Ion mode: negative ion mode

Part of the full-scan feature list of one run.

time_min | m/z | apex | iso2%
4.90 | 477.064 | 2.6e1 | -
4.90 | 482.006 | 2.3e1 | -
4.90 | 765.048 | 2.0e1 | -
4.90 | 1135.078 | 1.9e1 | -
4.90 | 650.186 | 1.9e1 | -
4.90 | 757.059 | 1.7e1 | -
4.90 | 153.055 | 1.2e1 | -
4.90 | 1070.129 | 6.5e1 | -
4.90 | 309.101 | 6.1e1 | -
4.90 | 649.174 | 5.7e1 | -
4.90 | 740.061 | 5.1e1 | -
4.90 | 711.136 | 5.1e1 | -
4.90 | 1076.147 | 4.6e1 | -
4.90 | 1074.134 | 4.5e1 | -
4.90 | 239.059 | 4.3e1 | -
4.90 | 166.060 | 4.0e1 | -
4.90 | 207.029 | 3.1e1 | -
4.90 | 833.986 | 2.5e1 | -
4.90 | 1041.171 | 2.5e1 | -
4.90 | 168.838 | 2.1e1 | -
4.90 | 121.032 | 1.4e1 | -
4.90 | 519.146 | 1.3e1 | -
4.90 | 100.933 | 7.6e0 | -
4.91 | 338.065 | 6.1e1 | -
4.91 | 745.058 | 6.0e1 | -
4.91 | 718.080 | 5.9e1 | -
4.91 | 484.997 | 5.4e1 | -
4.91 | 695.139 | 4.3e1 | -
4.91 | 499.918 | 3.6e1 | -
4.91 | 1127.073 | 3.5e1 | -
4.91 | 848.991 | 3.4e1 | -
4.91 | 753.210 | 2.9e1 | -
4.91 | 563.130 | 2.9e1 | -
4.91 | 398.962 | 2.5e1 | -
4.91 | 203.073 | 2.4e1 | -
4.91 | 650.196 | 1.7e1 | -
4.91 | 1136.052 | 1.5e1 | -
4.91 | 1172.040 | 7.1e0 | -
4.92 | 665.139 | 4.8e1 | -
4.92 | 823.296 | 4.1e1 | -
4.92 | 351.009 | 3.4e1 | -
4.92 | 447.122 | 3.0e1 | -
4.92 | 172.833 | 2.3e1 | -
4.92 | 761.055 | 1.1e1 | -
4.93 | 342.106 | 3.3e1 | -
4.93 | 490.956 | 1.6e1 | -
4.93 | 386.971 | 1.5e1 | -
4.93 | 775.027 | 1.3e1 | -
4.94 | 351.156 | 4.4e1 | -
4.94 | 455.030 | 3.9e1 | -
4.94 | 836.978 | 1.4e1 | -
4.94 | 183.015 | 1.4e1 | -
4.94 | 539.103 | 1.4e1 | -
4.94 | 403.005 | 1.3e1 | -
4.94 | 610.936 | 1.0e1 | -
4.95 | 307.166 | 2.8e1 | -
4.95 | 1178.318 | 8.1e0 | -
4.96 | 578.155 | 1.9e1 | -
4.96 | 203.078 | 1.3e1 | -
4.96 | 502.901 | 9.1e0 | -
4.96 | 959.329 | 7.1e0 | -
4.97 | 526.003 | 4.5e1 | -
4.97 | 802.993 | 2.4e1 | -
4.97 | 384.978 | 1.9e1 | -
4.97 | 579.149 | 1.7e1 | -
4.97 | 379.038 | 1.2e1 | -
4.98 | 178.064 | 3.9e1 | -
4.98 | 1125.071 | 2.7e1 | -
4.98 | 742.059 | 2.2e1 | -
4.98 | 467.946 | 1.9e1 | -
4.98 | 782.999 | 9.2e0 | -
4.99 | 729.072 | 3.8e1 | -
4.99 | 464.927 | 3.4e1 | -
4.99 | 428.955 | 1.9e1 | -
4.99 | 614.024 | 9.1e0 | -
5.00 | 767.022 | 2.0e1 | -
5.01 | 143.953 | 3.9e1 | -
5.01 | 409.032 | 1.5e1 | -
5.01 | 433.122 | 1.2e1 | -
5.01 | 824.301 | 7.0e0 | -
5.01 | 561.119 | 3.5e1 | -
5.01 | 497.086 | 3.0e1 | -
5.01 | 592.984 | 1.9e1 | -
5.02 | 447.113 | 1.4e1 | -
5.02 | 577.154 | 1.0e1 | -
5.02 | 809.292 | 1.0e1 | -
5.03 | 146.931 | 1.0e1 | -
5.03 | 851.337 | 7.1e0 | -
5.03 | 845.272 | 6.1e0 | -
5.04 | 389.132 | 3.0e1 | -
5.04 | 172.831 | 1.8e1 | -
5.05 | 754.236 | 1.7e1 | -
5.05 | 132.871 | 7.1e0 | -
5.06 | 519.186 | 6.1e1 | -
5.06 | 618.094 | 3.1e1 | -
5.06 | 672.255 | 9.8e0 | -
5.06 | 699.116 | 9.1e0 | -
5.07 | 390.126 | 1.1e1 | -
5.08 | 675.300 | 1.0e1 | -
5.09 | 207.028 | 4.9e1 | -
